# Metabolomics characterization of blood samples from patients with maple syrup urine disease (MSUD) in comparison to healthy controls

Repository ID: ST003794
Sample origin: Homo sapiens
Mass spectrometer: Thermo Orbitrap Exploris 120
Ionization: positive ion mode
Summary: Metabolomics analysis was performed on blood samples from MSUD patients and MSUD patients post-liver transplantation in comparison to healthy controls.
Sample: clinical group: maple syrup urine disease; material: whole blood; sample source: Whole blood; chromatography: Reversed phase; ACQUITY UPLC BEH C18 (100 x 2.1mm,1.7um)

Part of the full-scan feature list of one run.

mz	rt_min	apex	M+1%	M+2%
747.5669	2.43	1.2e5	-	-
84.5100	2.43	1.1e5	-	-
326.8767	2.43	9.4e4	-	-
377.2291	2.43	1.4e6	19	11
702.5369	2.43	3.9e5	50	-
399.2110	2.43	2.6e5	20	-
766.5388	2.44	3.4e5	-	-
778.5380	2.44	1.6e5	-	-
138.0663	2.44	9.2e4	-	-
658.5105	2.44	6.9e5	39	10
636.4243	2.44	1.4e5	-	-
614.4841	2.45	1.2e6	33	8
226.9515	2.45	3.2e5	-	-
158.9641	2.45	1.9e5	-	-
718.5390	2.45	1.2e5	-	-
459.3084	2.45	1.0e5	-	-
830.5697	2.45	3.9e5	52	-
531.3869	2.45	2.8e5	35	-
729.5912	2.45	2.3e5	-	-
741.5277	2.45	1.8e5	-	-
744.5551	2.45	1.7e5	45	-
86.9527	2.45	1.6e5	-	-
575.4132	2.45	1.3e5	44	-
239.1489	2.45	1.2e5	-	-
125.0711	2.45	1.1e5	-	-
742.5758	2.45	9.5e4	46	-
804.5524	2.46	9.0e5	53	-
689.5596	2.46	1.9e5	46	-
766.5747	2.46	1.8e5	-	-
554.4629	2.46	1.8e5	41	-
772.5856	2.46	1.4e5	43	-
779.5418	2.46	1.2e5	-	-
503.3348	2.46	1.1e5	-	-
762.5056	2.46	1.0e5	-	-
183.0376	2.46	9.1e4	-	-
90.9768	2.46	4.2e5	-	-
151.0965	2.46	2.7e5	-	-
115.1232	2.46	2.6e5	-	-
733.5579	2.46	1.5e5	-	-
735.5738	2.46	1.4e5	-	-
